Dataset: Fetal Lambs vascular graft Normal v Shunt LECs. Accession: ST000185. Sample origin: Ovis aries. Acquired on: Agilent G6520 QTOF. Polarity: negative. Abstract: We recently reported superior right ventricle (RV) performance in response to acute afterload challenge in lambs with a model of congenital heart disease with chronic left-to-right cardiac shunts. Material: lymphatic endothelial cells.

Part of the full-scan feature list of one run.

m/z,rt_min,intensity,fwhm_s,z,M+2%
510.909,24.30,8.7e2,89,-,-
552.817,24.32,1.2e3,105,-,-
253.026,24.32,1.1e3,15,-,-
460.900,24.32,9.1e2,23,-,-
250.021,24.35,9.6e2,23,-,-
354.853,24.35,8.9e2,16,-,-
432.922,24.37,1.9e3,11,1,-
338.977,24.37,1.2e3,10,-,-
656.792,24.39,1.4e3,44,-,-
413.854,24.39,1.2e3,12,-,-
256.235,24.39,1.1e3,95,-,-
443.252,24.39,9.5e2,15,-,-
430.834,24.42,1.1e3,47,-,-
137.936,24.42,1.1e3,76,-,-
216.924,24.44,1.8e3,82,-,-
234.923,24.44,1.4e3,8,-,-
280.939,24.45,1.1e3,66,-,-
413.850,24.45,9.4e2,16,-,-
458.905,24.45,8.9e2,25,-,-
410.854,24.47,1.7e3,68,-,-
408.858,24.47,1.3e3,19,-,-
253.027,24.47,9.8e2,7,-,-
396.217,24.47,9.8e2,46,-,-
276.957,24.49,1.6e3,26,-,-
233.926,24.49,1.1e3,13,-,-
691.975,24.50,1.1e3,145,-,-
436.860,24.52,1.9e3,26,-,-
264.033,24.52,1.4e3,21,-,-
251.018,24.52,1.0e3,18,-,-
500.844,24.54,1.4e3,14,-,-
222.028,24.54,1.2e3,33,-,-
294.891,24.54,1.2e3,13,-,-
416.877,24.54,1.0e3,35,-,-
244.964,24.55,2.4e3,41,-,-
496.887,24.55,8.8e2,8,-,-
196.879,24.57,1.5e3,6,-,-
445.188,24.57,1.0e3,21,-,-
521.979,24.57,9.4e2,28,-,-
406.866,24.59,8.7e2,44,-,-
134.972,24.60,9.9e2,84,-,-
500.852,24.62,1.5e3,11,-,-
533.810,24.62,1.2e3,56,-,-
168.964,24.62,1.1e3,32,-,-
196.882,24.64,1.3e3,9,-,-
186.973,24.65,2.2e3,75,-,-
265.031,24.65,1.4e3,13,-,-
415.873,24.65,1.1e3,65,-,-
257.925,24.65,1.1e3,5,-,-
252.904,24.67,1.2e3,36,-,-
441.870,24.67,1.0e3,61,-,-
285.044,24.67,9.8e2,17,-,-
353.854,24.67,8.9e2,15,-,-
302.990,24.69,9.3e2,31,-,-
438.859,24.70,1.5e3,11,-,-
222.025,24.70,1.2e3,8,-,-
460.898,24.70,9.5e2,24,-,-
259.922,24.70,9.2e2,38,-,-
254.954,24.72,1.0e3,11,-,-
354.851,24.74,1.2e3,40,-,-
338.981,24.74,1.2e3,20,-,-
406.864,24.74,8.9e2,15,-,-
432.926,24.75,1.8e3,27,-,-
533.815,24.75,1.0e3,15,-,-
251.017,24.77,9.6e2,53,-,-
193.021,24.79,1.7e3,9,-,-
278.944,24.79,1.6e3,232,-,-
458.908,24.79,9.5e2,12,-,-
294.889,24.80,1.5e3,87,-,-
580.812,24.80,9.9e2,134,-,-
280.935,24.80,8.8e2,7,-,-
244.967,24.82,2.1e3,9,-,-
264.036,24.82,1.4e3,16,-,-
358.879,24.84,1.6e3,32,-,-
233.923,24.85,1.3e3,75,-,-
222.029,24.87,1.2e3,5,-,-
443.256,24.89,1.1e3,30,-,-
300.987,24.89,1.0e3,16,-,-
280.939,24.89,1.0e3,15,-,-
436.866,24.90,1.8e3,5,-,-
439.869,24.90,1.2e3,33,-,-
176.045,24.92,1.5e3,78,-,-
172.831,24.94,9.0e2,45,-,-
254.905,24.95,1.7e3,14,-,-
275.019,24.95,8.8e2,16,-,-
161.004,24.97,1.2e3,30,-,-
171.137,24.97,1.2e3,40,-,-
201.025,24.99,1.4e3,41,-,-
233.043,24.99,1.3e3,29,-,-
462.899,25.00,1.2e3,29,-,-
176.047,25.00,1.2e3,7,-,-
294.893,25.02,1.2e3,7,3,-
519.846,25.04,1.1e3,85,-,-
172.827,25.04,9.0e2,11,-,-
455.831,25.04,9.0e2,9,-,-
186.972,25.09,1.6e3,9,-,-
205.014,25.09,1.1e3,79,-,-
193.020,25.10,1.6e3,6,-,-
406.860,25.10,9.1e2,14,-,-
500.848,25.12,1.8e3,35,-,-
257.923,25.12,1.4e3,107,-,-
552.826,25.14,1.1e3,8,-,-
158.920,25.14,1.0e3,49,-,-
380.912,25.14,9.6e2,8,-,-
318.898,25.15,1.6e3,17,-,-
536.806,25.20,1.4e3,144,-,-
168.965,25.20,1.0e3,13,-,-
434.891,25.22,1.3e3,17,-,-
210.916,25.22,8.8e2,39,-,-
176.930,25.24,1.5e3,66,-,-
380.905,25.24,9.7e2,20,-,-
358.876,25.25,1.3e3,14,-,-
276.957,25.27,1.6e3,49,-,-
209.005,25.27,9.3e2,104,-,-
442.862,25.27,8.8e2,26,-,-
252.903,25.29,1.1e3,12,-,-
285.044,25.29,9.8e2,17,-,-
490.803,25.30,1.0e3,46,-,-
399.862,25.30,9.1e2,66,-,-
706.993,25.32,1.9e3,346,-,-
256.895,25.32,1.4e3,9,-,-
338.977,25.32,9.5e2,9,-,-
214.916,25.32,9.3e2,8,-,-
220.922,25.32,8.9e2,16,-,-
460.908,25.34,9.0e2,9,-,-
201.024,25.35,1.3e3,69,-,-
280.941,25.35,1.1e3,24,-,-
441.867,25.35,9.1e2,36,-,-
310.903,25.40,1.8e3,7,-,-
354.854,25.40,1.1e3,37,-,-
443.255,25.44,1.2e3,44,-,-
252.908,25.44,1.0e3,7,-,-
222.028,25.45,1.3e3,43,-,-
300.991,25.45,1.3e3,92,-,-
415.869,25.45,1.0e3,23,-,-
208.069,25.45,9.0e2,63,-,-
176.932,25.47,1.7e3,16,-,-
216.926,25.47,1.4e3,14,-,-
216.924,25.49,1.7e3,18,-,-
259.919,25.49,1.1e3,31,-,-
434.880,25.49,9.8e2,12,-,-
264.031,25.52,1.4e3,35,-,-
256.898,25.52,1.3e3,135,-,-
406.865,25.52,1.0e3,32,-,-
413.856,25.52,1.0e3,5,-,-
280.235,25.52,9.3e2,31,-,-
196.883,25.54,1.6e3,18,-,-
460.899,25.55,1.1e3,14,-,-
253.025,25.59,1.2e3,20,-,-
436.859,25.60,1.8e3,73,1,-
254.957,25.60,1.0e3,24,-,-
500.844,25.62,1.4e3,8,-,-
520.842,25.62,9.3e2,6,-,-
432.926,25.64,2.2e3,36,-,-
168.963,25.64,1.1e3,23,-,-
171.138,25.65,1.1e3,51,-,-
338.975,25.65,9.9e2,8,-,-
325.183,25.65,9.1e2,41,-,-
196.880,25.67,1.8e3,31,-,-
500.848,25.67,1.4e3,26,-,-
251.013,25.67,9.0e2,16,-,-
163.001,25.67,8.8e2,8,-,-
192.883,25.69,2.0e3,124,-,-
439.871,25.69,1.1e3,13,-,-
596.813,25.69,8.9e2,26,-,-
438.855,25.70,1.8e3,181,-,-
252.903,25.70,1.2e3,26,-,-
318.904,25.70,1.1e3,7,-,-
380.907,25.70,9.3e2,18,-,-
222.026,25.72,1.3e3,24,-,-
656.791,25.72,1.1e3,48,-,-
354.855,25.72,1.1e3,7,-,-
415.874,25.72,1.0e3,5,-,-
233.043,25.72,1.0e3,26,-,-
416.866,25.72,1.0e3,9,-,-
477.838,25.72,9.0e2,15,-,-
535.807,25.74,1.9e3,130,-,-
257.921,25.74,1.3e3,8,-,-
433.297,25.74,8.9e2,10,-,-
552.817,25.75,1.5e3,149,-,-
443.250,25.75,9.6e2,17,-,-
311.168,25.75,8.8e2,54,-,-
462.897,25.77,1.3e3,25,-,-
433.293,25.77,9.4e2,37,-,-
233.924,25.79,1.6e3,63,-,-
220.927,25.79,9.7e2,7,-,-
457.835,25.80,1.3e3,25,-,-
218.922,25.80,1.2e3,38,-,-
193.022,25.82,1.7e3,11,-,-
372.960,25.82,1.0e3,13,-,-
259.922,25.82,9.7e2,11,-,-
355.956,25.82,9.2e2,36,-,-
216.923,25.84,1.7e3,11,-,-
248.971,25.84,1.3e3,15,-,-
227.201,25.85,8.7e2,51,-,-
439.868,25.89,1.2e3,30,-,-
318.899,25.90,1.3e3,24,-,-
280.941,25.90,1.2e3,48,-,-
406.864,25.90,1.0e3,27,-,-
216.925,25.92,1.8e3,60,-,-
338.972,25.92,1.1e3,8,-,-
